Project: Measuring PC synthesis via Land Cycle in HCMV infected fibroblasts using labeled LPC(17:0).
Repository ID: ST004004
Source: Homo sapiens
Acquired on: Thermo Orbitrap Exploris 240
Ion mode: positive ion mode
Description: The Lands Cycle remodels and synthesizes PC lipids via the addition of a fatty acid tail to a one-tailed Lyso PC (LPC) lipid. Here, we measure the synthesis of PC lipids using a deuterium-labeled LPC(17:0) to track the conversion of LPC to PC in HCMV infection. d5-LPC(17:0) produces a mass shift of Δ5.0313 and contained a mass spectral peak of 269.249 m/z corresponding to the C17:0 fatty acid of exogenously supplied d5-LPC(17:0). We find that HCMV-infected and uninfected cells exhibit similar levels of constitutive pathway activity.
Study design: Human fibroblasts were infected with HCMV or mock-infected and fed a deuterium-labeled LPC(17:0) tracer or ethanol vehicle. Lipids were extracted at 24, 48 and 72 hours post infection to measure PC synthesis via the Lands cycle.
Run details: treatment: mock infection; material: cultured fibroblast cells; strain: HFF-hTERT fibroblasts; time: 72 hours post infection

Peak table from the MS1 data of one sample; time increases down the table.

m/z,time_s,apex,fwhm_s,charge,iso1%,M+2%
747.5663,269,7.0e4,11,-,-,-
549.4154,269,5.7e4,6,-,-,-
482.2102,269,5.7e4,18,-,-,-
397.2584,269,5.4e4,12,-,-,-
502.3526,269,3.4e5,14,1,39,-
702.5364,269,1.9e5,18,-,-,-
542.3451,269,1.5e5,11,1,24,-
736.2912,269,6.1e4,11,-,-,-
573.3580,269,5.8e4,7,-,-,-
454.2928,270,1.7e5,16,-,-,-
476.2748,270,1.0e5,16,-,-,-
675.3230,270,5.5e4,25,-,-,-
595.3790,270,5.2e4,16,-,-,-
665.3143,271,1.6e5,11,-,-,-
896.4641,271,5.7e4,7,-,-,-
317.1810,272,5.5e4,12,-,-,-
518.3217,273,1.5e5,16,-,-,-
580.3608,273,1.1e5,15,-,-,-
614.4836,273,2.5e5,19,1,38,-
658.5098,273,2.0e5,21,1,40,-
325.2349,273,1.6e5,13,1,21,-
274.0943,273,1.1e5,19,-,-,-
468.3894,273,9.1e4,11,-,-,-
336.3260,273,7.1e4,8,-,-,-
524.3347,274,3.9e5,13,-,-,-
611.3426,274,2.4e5,16,1,38,-
696.4445,274,1.7e5,13,-,-,-
505.3118,274,1.5e5,15,-,-,-
594.3768,274,1.5e5,15,-,-,-
643.3320,274,1.2e5,7,-,-,-
598.3504,274,8.8e4,5,-,-,-
381.3477,274,6.7e4,6,-,-,-
467.2620,274,5.7e4,26,-,-,-
632.3626,274,5.5e4,24,-,-,-
213.0757,275,6.0e5,9,-,-,-
445.3354,275,5.2e5,9,1,21,-
608.3923,275,5.1e5,13,1,37,11
358.3680,275,2.3e5,15,-,-,-
744.4530,275,1.3e5,8,1,53,-
524.4307,275,9.6e4,13,-,-,-
666.3172,275,7.0e4,8,-,-,-
578.4371,275,5.8e4,10,-,-,-
498.2567,275,5.4e4,16,-,-,-
366.1969,275,4.6e5,10,-,-,-
660.3590,275,3.6e5,10,1,36,12
481.3119,275,2.8e5,16,-,-,-
570.4576,275,2.7e5,20,-,-,-
402.2851,275,2.5e5,9,-,-,-
546.3554,275,2.3e5,15,-,-,-
482.4052,275,2.0e5,20,1,34,-
308.2948,275,1.1e5,13,-,-,-
431.3843,275,1.1e5,10,-,-,-
442.3163,275,9.3e4,4,-,-,-
527.4347,275,8.9e4,25,-,-,-
326.3053,275,8.7e4,11,-,-,-
424.3631,275,7.9e4,10,-,-,-
484.3843,275,7.6e4,15,-,-,-
892.5430,275,5.2e4,3,-,-,-
556.3033,276,2.3e5,14,1,33,-
363.2894,276,1.7e5,15,1,33,-
606.3764,276,1.0e5,13,-,-,-
525.3379,276,9.5e4,16,-,-,-
586.2427,276,7.6e4,15,-,-,-
426.3577,276,6.0e4,6,-,-,-
578.2853,276,7.5e4,11,-,-,-
285.2424,278,1.0e5,15,-,-,-
367.1994,278,6.8e4,9,-,-,-
504.3086,278,4.9e5,15,-,-,-
341.3050,278,1.2e5,15,1,19,-
281.2475,278,9.8e4,18,1,28,-
214.0791,278,8.1e4,9,-,-,-
542.4262,278,7.1e4,40,-,-,-
359.3714,278,6.7e4,15,-,-,-
339.2894,279,4.1e5,16,1,26,-
430.3164,279,3.0e5,9,1,25,-
526.4311,279,2.6e5,18,-,-,-
438.3790,279,2.2e5,19,1,27,-
321.2400,279,1.3e5,15,1,27,-
251.0468,279,1.1e5,13,-,-,-
547.3587,279,9.6e4,16,-,-,-
377.3263,279,9.3e4,17,-,-,-
652.4183,279,8.9e4,16,-,-,-
707.3979,279,8.0e4,9,-,-,-
385.2586,279,6.5e4,9,-,-,-
312.3624,280,5.6e4,11,-,-,-
524.3609,281,1.4e5,16,-,-,-
574.3498,281,1.3e5,13,1,34,-
271.0953,281,1.1e5,14,-,-,-
607.4575,281,7.9e4,7,-,-,-
264.2298,281,7.7e4,18,-,-,-
660.4893,281,5.2e4,30,-,-,-
241.0682,281,3.1e5,14,-,-,-
620.3921,281,1.8e5,13,1,45,-
276.2614,281,8.4e4,11,-,-,-
531.2721,281,5.6e4,31,-,-,-
518.2553,281,5.4e4,15,-,-,-
623.3169,282,1.4e5,12,-,-,-
592.2597,282,5.6e4,20,-,-,-
213.0369,283,9.9e4,9,-,-,-
607.9593,283,5.7e4,5,-,-,-
